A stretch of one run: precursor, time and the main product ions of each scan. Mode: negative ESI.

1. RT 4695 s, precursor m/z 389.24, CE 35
232.96 [0.113], 247.06 [0.207], 259.31 [0.094], 261.25 [0.224], 275.24 [0.283], 289.19 [0.192], 303.44 [0.122], 315.10 [0.156], 329.46 [0.123], 343.33 [0.183]
345.00 [0.092], 353.33 [0.102], 371.27 [1.000], 373.34 [0.161]

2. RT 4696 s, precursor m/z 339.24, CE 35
182.97 [0.251], 277.40 [0.027], 291.21 [0.024], 295.30 [0.074], 321.26 [1.000], 323.39 [0.188]

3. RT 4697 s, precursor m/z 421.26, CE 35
212.17 [0.131], 287.92 [0.191], 325.21 [0.547], 339.38 [0.151], 341.49 [0.460], 343.29 [0.288], 357.38 [1.000], 359.15 [0.352], 375.06 [0.484], 377.21 [0.791]
378.10 [0.303], 383.53 [0.173], 392.90 [0.160], 403.28 [0.718]

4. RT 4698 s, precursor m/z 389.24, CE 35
233.14 [0.112], 247.20 [0.456], 261.21 [0.548], 275.29 [0.415], 289.23 [1.000], 303.12 [0.162], 327.42 [0.188], 329.33 [0.213], 339.38 [0.162], 343.14 [0.223]
345.71 [0.115], 357.30 [0.156], 371.29 [0.885], 372.27 [0.314]

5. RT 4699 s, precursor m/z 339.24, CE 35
170.13 [0.022], 183.03 [0.295], 184.07 [0.052], 263.21 [0.029], 267.26 [0.066], 279.22 [0.025], 291.23 [0.073], 295.17 [0.065], 303.25 [0.056], 321.26 [1.000]
323.20 [0.366]

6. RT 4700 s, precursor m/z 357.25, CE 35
312.97 [0.028], 315.26 [0.024], 340.40 [0.095], 341.29 [1.000], 343.15 [0.118], 344.13 [0.031]

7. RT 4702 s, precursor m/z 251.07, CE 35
116.83 [0.052], 148.97 [0.039], 153.18 [0.041], 179.11 [0.135], 195.05 [0.043], 206.98 [0.151], 208.05 [0.041], 209.17 [0.153], 221.08 [0.040], 221.97 [0.044]
223.07 [0.108], 230.90 [0.033], 233.27 [0.048], 251.14 [1.000]

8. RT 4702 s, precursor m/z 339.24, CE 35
182.96 [0.292], 183.98 [0.051], 198.10 [0.043], 295.38 [0.088], 321.27 [1.000], 322.22 [0.023], 323.36 [0.143]

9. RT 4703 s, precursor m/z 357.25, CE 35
243.30 [0.029], 315.04 [0.021], 323.22 [0.040], 325.24 [0.040], 341.31 [1.000], 343.20 [0.072]

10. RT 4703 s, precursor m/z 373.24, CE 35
144.98 [0.029], 297.51 [0.159], 307.06 [0.029], 313.51 [0.069], 321.41 [0.042], 329.32 [0.079], 338.35 [0.031], 339.28 [0.130], 343.37 [0.144], 355.07 [0.060]
356.28 [0.092], 357.26 [1.000], 357.98 [0.030], 359.35 [0.096]

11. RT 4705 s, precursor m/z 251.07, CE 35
108.93 [0.038], 137.10 [0.039], 183.16 [0.065], 193.12 [0.080], 195.25 [0.043], 207.03 [0.341], 208.13 [0.100], 209.10 [0.160], 214.98 [0.044], 222.06 [0.085]
223.08 [0.214], 232.98 [0.151], 235.14 [0.034], 251.13 [1.000]

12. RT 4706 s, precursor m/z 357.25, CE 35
313.21 [0.033], 315.13 [0.035], 323.29 [0.055], 340.37 [0.058], 341.32 [1.000], 342.23 [0.038], 343.33 [0.129]

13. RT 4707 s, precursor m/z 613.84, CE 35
389.35 [0.369], 424.91 [0.614], 459.29 [0.377], 471.46 [0.624], 478.36 [0.776], 499.28 [0.739], 523.13 [0.458], 545.28 [0.939], 566.48 [0.664], 567.36 [1.000]
568.34 [0.559], 575.32 [0.603], 596.36 [0.697], 614.21 [0.535]

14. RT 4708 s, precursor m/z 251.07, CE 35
96.93 [0.042], 133.11 [0.036], 163.24 [0.052], 178.00 [0.042], 183.16 [0.051], 207.20 [0.251], 208.29 [0.076], 209.14 [0.258], 214.76 [0.036], 222.09 [0.025]
223.31 [0.113], 233.26 [0.121], 235.14 [0.087], 251.09 [1.000]

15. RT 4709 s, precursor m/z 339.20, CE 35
182.97 [0.282], 184.05 [0.060], 197.07 [0.048], 271.14 [0.044], 285.11 [0.022], 293.17 [0.023], 295.26 [0.095], 311.26 [0.030], 321.27 [1.000], 323.27 [0.166]
339.21 [0.031]

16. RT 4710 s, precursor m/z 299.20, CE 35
237.20 [0.051], 239.43 [0.037], 241.01 [0.032], 253.28 [0.127], 255.21 [1.000], 256.05 [0.067], 262.00 [0.044], 263.16 [0.074], 263.98 [0.038], 271.26 [0.078]
280.26 [0.027], 281.37 [0.582], 283.28 [0.427], 284.27 [0.042]

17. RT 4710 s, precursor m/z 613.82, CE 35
317.30 [0.262], 354.11 [0.364], 397.96 [0.513], 496.42 [0.194], 545.29 [0.332], 553.22 [0.536], 566.99 [0.793], 568.20 [0.354], 571.47 [0.190], 576.97 [0.218]
580.86 [0.224], 592.89 [0.194], 594.69 [0.320], 596.14 [1.000]

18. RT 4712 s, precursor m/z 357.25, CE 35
215.24 [0.022], 257.23 [0.023], 311.09 [0.023], 313.36 [0.028], 315.41 [0.022], 323.32 [0.102], 325.47 [0.021], 338.29 [0.022], 339.30 [1.000], 341.33 [0.087]

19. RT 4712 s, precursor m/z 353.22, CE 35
165.28 [0.022], 183.00 [0.034], 213.13 [0.021], 227.20 [0.034], 241.46 [0.028], 259.23 [0.169], 307.06 [0.045], 309.47 [0.074], 317.19 [0.032], 335.30 [1.000]
336.72 [0.029], 337.36 [0.169]

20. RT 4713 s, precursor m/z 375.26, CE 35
171.05 [0.023], 291.00 [0.021], 297.23 [0.024], 313.19 [0.035], 317.30 [0.031], 329.15 [0.087], 331.14 [0.070], 339.28 [0.054], 343.20 [0.088], 357.28 [1.000]
359.30 [0.067]

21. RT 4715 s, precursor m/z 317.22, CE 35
299.26 [1.000], 301.17 [0.032]

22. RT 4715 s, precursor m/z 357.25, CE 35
255.30 [0.031], 261.26 [0.024], 285.27 [0.022], 297.30 [0.035], 299.30 [0.024], 313.41 [0.037], 323.35 [0.097], 325.42 [0.021], 339.24 [1.000], 341.34 [0.154]

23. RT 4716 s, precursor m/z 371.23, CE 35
277.16 [0.020], 301.33 [0.036], 325.14 [0.034], 327.29 [0.062], 335.38 [0.078], 339.28 [0.021], 353.36 [1.000], 355.20 [0.052]

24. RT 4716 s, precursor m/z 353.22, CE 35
165.06 [0.024], 183.07 [0.047], 241.12 [0.025], 259.30 [0.136], 273.33 [0.022], 291.28 [0.023], 299.24 [0.027], 306.95 [0.045], 309.37 [0.049], 317.34 [0.045]
325.49 [0.029], 335.23 [1.000], 336.07 [0.040], 337.36 [0.288]

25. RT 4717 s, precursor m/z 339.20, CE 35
183.08 [0.339], 184.08 [0.034], 185.25 [0.024], 275.40 [0.024], 281.10 [0.026], 291.40 [0.021], 295.28 [0.046], 303.38 [0.030], 311.35 [0.021], 321.33 [1.000]
323.28 [0.117], 324.36 [0.035], 339.23 [0.037]

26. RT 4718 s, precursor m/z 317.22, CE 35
299.29 [1.000], 301.25 [0.032]

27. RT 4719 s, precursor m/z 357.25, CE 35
201.23 [0.020], 243.28 [0.031], 255.17 [0.035], 257.12 [0.033], 269.21 [0.021], 271.27 [0.033], 285.33 [0.032], 295.28 [0.023], 313.34 [0.046], 323.21 [0.082]
325.37 [0.032], 339.30 [1.000], 340.81 [0.062], 341.42 [0.096]

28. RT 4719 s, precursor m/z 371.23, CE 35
173.09 [0.031], 297.31 [0.022], 325.25 [0.023], 327.29 [0.041], 335.21 [0.055], 339.39 [0.023], 353.33 [1.000], 355.15 [0.026]

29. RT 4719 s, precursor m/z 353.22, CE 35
183.22 [0.038], 259.20 [0.141], 273.78 [0.028], 281.26 [0.043], 285.22 [0.061], 291.15 [0.028], 307.18 [0.039], 309.06 [0.053], 319.32 [0.024], 335.28 [1.000]
336.33 [0.052], 337.21 [0.210], 338.22 [0.022]

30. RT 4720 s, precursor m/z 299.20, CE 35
92.86 [0.068], 169.11 [0.031], 199.15 [0.041], 237.23 [0.039], 239.26 [0.051], 242.12 [0.032], 253.21 [0.159], 254.00 [0.069], 255.34 [1.000], 256.25 [0.088]
263.39 [0.081], 269.28 [0.064], 281.25 [0.545], 283.23 [0.357]

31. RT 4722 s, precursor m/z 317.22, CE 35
299.26 [1.000], 301.34 [0.028]

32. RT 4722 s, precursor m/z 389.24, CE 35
142.87 [0.141], 187.02 [0.176], 205.16 [0.250], 218.99 [0.151], 233.21 [0.268], 247.04 [0.193], 275.30 [0.199], 289.18 [0.546], 303.31 [0.127], 329.14 [0.168]
339.24 [0.140], 345.11 [0.129], 370.50 [0.148], 371.35 [1.000]

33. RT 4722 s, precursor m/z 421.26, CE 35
291.13 [0.184], 292.88 [0.249], 307.17 [0.443], 325.29 [0.532], 339.32 [0.597], 357.37 [0.972], 359.16 [0.198], 375.14 [1.000], 376.04 [0.169], 378.08 [0.302]
401.30 [0.370], 403.36 [0.734], 404.19 [0.184], 405.15 [0.487]

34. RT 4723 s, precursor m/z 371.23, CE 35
271.13 [0.031], 324.91 [0.023], 327.05 [0.033], 335.42 [0.040], 353.34 [1.000], 355.27 [0.055]

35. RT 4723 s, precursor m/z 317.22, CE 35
300.22 [1.000], 302.33 [0.026]

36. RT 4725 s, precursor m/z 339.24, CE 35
182.98 [0.252], 183.98 [0.050], 197.02 [0.043], 197.95 [0.020], 213.24 [0.022], 225.13 [0.021], 262.92 [0.028], 275.44 [0.025], 289.38 [0.020], 291.28 [0.063]
295.26 [0.092], 321.25 [1.000], 323.25 [0.147], 339.21 [0.028]

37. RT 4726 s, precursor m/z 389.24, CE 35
171.20 [0.064], 186.98 [0.083], 205.13 [0.122], 219.16 [0.101], 233.25 [0.364], 247.38 [0.063], 271.24 [0.106], 275.11 [0.092], 289.29 [0.696], 303.24 [0.246]
342.66 [0.056], 370.72 [0.071], 371.36 [1.000], 372.38 [0.086]

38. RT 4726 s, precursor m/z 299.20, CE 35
213.30 [0.023], 215.11 [0.047], 221.32 [0.023], 237.20 [0.074], 239.24 [0.120], 252.69 [0.030], 253.39 [0.187], 254.64 [0.102], 255.26 [1.000], 256.41 [0.039]
263.12 [0.116], 263.97 [0.043], 281.20 [0.965], 283.23 [0.435]

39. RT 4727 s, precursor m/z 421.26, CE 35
196.96 [0.092], 283.28 [0.115], 329.34 [0.113], 336.25 [0.069], 339.39 [0.085], 352.65 [0.065], 357.27 [0.610], 358.99 [0.079], 359.98 [0.097], 361.32 [0.078]
374.95 [0.516], 377.39 [0.248], 403.22 [1.000], 421.01 [0.075]

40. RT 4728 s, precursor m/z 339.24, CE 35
183.00 [0.252], 183.99 [0.031], 196.99 [0.053], 241.37 [0.024], 291.27 [0.029], 295.24 [0.062], 321.28 [1.000], 322.22 [0.027], 323.25 [0.310], 339.43 [0.044]

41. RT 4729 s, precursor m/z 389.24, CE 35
142.99 [0.082], 205.19 [0.105], 219.28 [0.078], 233.05 [0.309], 257.52 [0.069], 275.15 [0.066], 289.31 [0.466], 303.39 [0.224], 329.45 [0.093], 343.14 [0.171]
353.22 [0.084], 371.34 [1.000], 372.33 [0.106], 382.94 [0.087]

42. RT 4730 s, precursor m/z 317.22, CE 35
300.28 [1.000], 302.38 [0.026]

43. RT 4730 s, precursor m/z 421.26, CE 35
305.23 [0.151], 321.27 [0.115], 325.51 [0.517], 339.52 [0.751], 341.02 [0.232], 343.59 [0.226], 353.05 [0.297], 357.31 [1.000], 367.38 [0.120], 374.96 [0.253]
376.56 [0.180], 378.03 [0.669], 403.29 [0.793], 405.22 [0.124]

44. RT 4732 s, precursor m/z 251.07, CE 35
99.18 [0.046], 135.23 [0.047], 145.18 [0.071], 149.07 [0.058], 153.01 [0.086], 178.86 [0.136], 195.26 [0.098], 207.04 [0.127], 209.23 [0.424], 222.18 [0.114]
223.12 [0.281], 232.11 [0.113], 233.22 [0.308], 251.20 [1.000]

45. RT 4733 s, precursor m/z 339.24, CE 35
182.96 [0.352], 183.99 [0.037], 205.14 [0.020], 239.08 [0.032], 241.32 [0.032], 271.10 [0.021], 291.31 [0.084], 293.50 [0.034], 295.15 [0.079], 303.33 [0.020]
321.31 [1.000], 323.39 [0.176]

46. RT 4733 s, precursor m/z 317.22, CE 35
300.25 [1.000], 302.26 [0.035]

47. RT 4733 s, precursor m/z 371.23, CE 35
243.13 [0.036], 311.46 [0.060], 313.00 [0.020], 327.27 [0.106], 337.34 [0.172], 355.28 [1.000], 356.08 [0.026], 357.08 [0.107]

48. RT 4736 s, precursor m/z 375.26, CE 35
218.99 [0.022], 297.40 [0.026], 313.23 [0.075], 325.54 [0.023], 329.01 [0.055], 331.05 [0.020], 333.34 [0.026], 338.37 [0.032], 339.36 [0.114], 343.50 [0.055]
357.24 [1.000], 358.33 [0.057], 359.35 [0.079]

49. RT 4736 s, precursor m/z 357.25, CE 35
315.35 [0.036], 316.61 [0.020], 341.25 [1.000], 342.18 [0.040], 343.21 [0.067]

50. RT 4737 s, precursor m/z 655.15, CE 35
447.24 [1.000], 469.20 [0.034], 496.33 [0.039], 563.16 [0.029], 580.78 [0.026], 587.14 [0.037], 608.74 [0.068], 614.96 [0.028], 619.12 [0.063], 623.44 [0.036]
627.24 [0.587], 629.19 [0.023], 637.03 [0.031], 637.65 [0.026]

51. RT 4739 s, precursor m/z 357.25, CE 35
229.16 [0.022], 271.14 [0.027], 285.21 [0.027], 297.09 [0.024], 299.28 [0.028], 313.18 [0.026], 315.43 [0.020], 323.31 [0.081], 339.26 [1.000], 340.41 [0.024]
341.29 [0.113]

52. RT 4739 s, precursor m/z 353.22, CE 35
170.97 [0.021], 183.01 [0.020], 251.12 [0.020], 259.21 [0.169], 273.18 [0.026], 277.41 [0.028], 291.34 [0.042], 307.25 [0.033], 309.29 [0.036], 325.67 [0.052]
335.26 [1.000], 337.18 [0.285]

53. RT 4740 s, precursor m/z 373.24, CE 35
311.46 [0.033], 327.07 [0.051], 329.26 [0.024], 335.22 [0.033], 336.66 [0.020], 337.43 [0.209], 339.42 [0.020], 341.44 [0.043], 355.26 [1.000], 357.10 [0.207]

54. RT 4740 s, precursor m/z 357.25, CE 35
287.28 [0.021], 315.24 [0.024], 323.32 [0.027], 325.43 [0.029], 340.27 [0.021], 341.32 [1.000], 342.35 [0.024], 343.16 [0.111], 344.15 [0.022]

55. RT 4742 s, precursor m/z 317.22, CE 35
299.28 [1.000], 301.24 [0.035]

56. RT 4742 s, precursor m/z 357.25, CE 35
229.26 [0.030], 257.15 [0.028], 285.04 [0.071], 311.23 [0.036], 313.39 [0.030], 315.31 [0.054], 321.28 [0.031], 323.38 [0.122], 338.72 [0.020], 339.34 [1.000]
341.26 [0.156]

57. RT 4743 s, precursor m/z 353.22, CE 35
171.40 [0.023], 182.98 [0.033], 186.99 [0.037], 227.23 [0.031], 243.20 [0.023], 259.31 [0.142], 282.82 [0.034], 309.33 [0.124], 310.37 [0.024], 311.23 [0.033]
317.30 [0.035], 335.28 [1.000], 336.25 [0.072], 337.22 [0.227]

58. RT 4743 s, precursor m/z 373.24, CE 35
259.40 [0.024], 337.31 [0.214], 338.63 [0.020], 355.31 [1.000], 357.18 [0.178]

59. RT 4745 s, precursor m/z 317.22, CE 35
299.34 [1.000], 301.30 [0.026]

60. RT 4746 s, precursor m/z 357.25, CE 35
229.15 [0.031], 243.23 [0.028], 287.46 [0.022], 299.29 [0.020], 311.10 [0.029], 315.23 [0.024], 323.32 [0.075], 339.32 [1.000], 341.33 [0.176]

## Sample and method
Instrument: LTQ-FT (Thermo Fisher Scientific)
Run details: a blank or control run
Data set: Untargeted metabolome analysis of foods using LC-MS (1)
